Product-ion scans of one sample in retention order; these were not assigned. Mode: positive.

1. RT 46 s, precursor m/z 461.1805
	136.0612:1.00
	137.0650:0.11
	210.0792:0.08
	252.1074:0.20

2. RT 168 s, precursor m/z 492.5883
	116.0753:0.07
	146.0586:0.09
	163.0401:0.07
	172.0386:0.70
	173.0417:0.12
	184.0040:0.10
	185.0075:0.09
	190.0508:0.24
	204.0670:0.08
	209.0220:1.00
	210.0819:0.07
	218.0287:0.50
	220.0151:0.07
	227.0335:0.48
	227.1738:0.07
	227.9967:0.12
	228.0884:0.11
	246.0084:0.27
	264.0201:0.10
	265.0241:0.12
	287.1447:0.08
	290.1276:0.08
	295.1254:0.07
	301.0709:0.08
	302.0773:0.11
	304.0476:0.18
	415.9900:0.08
	480.2496:0.07

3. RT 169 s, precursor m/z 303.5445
	86.0973:0.05
	116.0486:0.07
	144.0448:0.49
	145.0477:0.05
	146.0620:0.20
	156.9955:0.20
	160.9912:0.11
	172.0383:1.00
	173.0428:0.12
	175.0054:0.10
	179.0009:0.06
	184.0061:0.90
	185.0089:0.09
	193.0159:0.06
	202.0166:0.16
	209.0186:0.05
	218.0288:0.05
	220.0253:0.08
	227.9967:0.25
	246.0068:0.24
	264.0208:0.19

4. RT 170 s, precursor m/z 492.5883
	127.0922:0.08
	146.0651:0.09
	172.0389:1.00
	173.0434:0.23
	184.0043:0.16
	185.0091:0.06
	189.0419:0.09
	190.0494:0.48
	202.0157:0.11
	205.0367:0.13
	209.0229:0.76
	211.0159:0.08
	218.0273:0.89
	219.0334:0.06
	227.0328:0.62
	227.9951:0.35
	229.0003:0.06
	229.0307:0.07
	230.0446:0.09
	246.0129:0.27
	264.0167:0.12
	296.0028:0.07
	297.0276:0.06
	304.0476:0.28
	359.8979:0.07
	435.0472:0.06
	465.2195:0.06
	488.2593:0.06

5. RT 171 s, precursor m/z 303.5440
	116.0488:0.17
	144.0444:0.44
	145.0477:0.07
	146.0589:0.06
	156.9945:0.21
	160.9907:0.11
	172.0385:1.00
	173.0417:0.14
	175.0071:0.13
	184.0062:0.53
	188.9850:0.05
	202.0163:0.18
	218.0286:0.10
	220.0285:0.05
	227.0345:0.06
	227.9948:0.21
	246.0062:0.26
	264.0173:0.09

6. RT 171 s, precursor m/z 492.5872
	136.0739:0.05
	144.0435:0.06
	146.0615:0.21
	156.0771:0.07
	156.9984:0.06
	172.0377:0.89
	173.0414:0.14
	184.0050:0.17
	190.0497:0.21
	202.0182:0.11
	208.0578:0.05
	209.0232:0.91
	209.0471:0.07
	218.0271:1.00
	220.0236:0.07
	227.0336:0.58
	227.9958:0.24
	228.0347:0.16
	229.1020:0.05
	246.0078:0.19
	252.1363:0.05
	258.9940:0.05
	264.0194:0.11
	285.9847:0.05
	304.0467:0.21
	311.6898:0.05
	417.0400:0.05
	435.0458:0.06

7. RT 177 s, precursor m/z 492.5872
	144.0442:0.09
	146.0596:0.16
	172.0385:0.79
	173.0414:0.17
	184.0057:0.10
	190.0495:0.23
	196.0310:0.05
	202.0169:0.12
	209.0225:0.66
	218.0283:1.00
	220.0249:0.05
	227.0334:0.54
	227.9967:0.23
	229.1521:0.06
	245.0674:0.05
	246.0069:0.23
	264.0164:0.08
	282.0291:0.06
	304.0433:0.14
	435.0476:0.08

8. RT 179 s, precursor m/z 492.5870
	144.0434:0.06
	146.0590:0.07
	172.0386:0.79
	173.0421:0.10
	184.0067:0.15
	190.0491:0.27
	209.0225:0.68
	210.0233:0.05
	218.0278:1.00
	219.0309:0.05
	227.0327:0.49
	227.9970:0.23
	246.0059:0.17
	264.0165:0.05
	304.0455:0.11

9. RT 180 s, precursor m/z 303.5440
	116.0498:0.09
	144.0439:0.38
	145.0485:0.04
	146.0610:0.16
	156.9954:0.19
	172.0383:1.00
	173.0416:0.11
	175.0058:0.13
	184.0063:0.67
	185.0093:0.07
	202.0164:0.17
	218.0263:0.04
	220.0258:0.04
	227.9961:0.25
	246.0067:0.15

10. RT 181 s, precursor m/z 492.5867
	144.0422:0.07
	146.0586:0.10
	172.0384:1.00
	184.0066:0.12
	190.0495:0.27
	202.0164:0.09
	209.0232:0.52
	218.0282:0.93
	219.0321:0.08
	227.0334:0.54
	227.9970:0.16
	228.0385:0.05
	229.0001:0.04
	246.0065:0.16
	264.0177:0.15
	304.0456:0.16

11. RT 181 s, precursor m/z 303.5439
	116.0491:0.10
	144.0440:0.49
	146.0603:0.10
	156.9953:0.20
	160.9923:0.05
	172.0384:1.00
	173.0411:0.10
	175.0067:0.15
	184.0057:0.62
	185.0087:0.06
	202.0177:0.10
	209.0234:0.05
	218.0288:0.06
	227.9954:0.20
	246.0075:0.17
	264.0143:0.06

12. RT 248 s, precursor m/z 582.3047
	184.0726:1.00
	185.0777:0.08
	352.1174:0.04
	486.2800:0.05
	525.9021:0.10
	582.3045:0.14

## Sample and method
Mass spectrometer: impact
Preparation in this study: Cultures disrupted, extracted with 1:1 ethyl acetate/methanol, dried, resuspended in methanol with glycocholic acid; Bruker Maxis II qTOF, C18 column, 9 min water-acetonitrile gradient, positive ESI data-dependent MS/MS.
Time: 72 h
Setting: static 24-well plate, 37 C
Run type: medium control
Medium: SCFM2 artificial sputum medium
Title: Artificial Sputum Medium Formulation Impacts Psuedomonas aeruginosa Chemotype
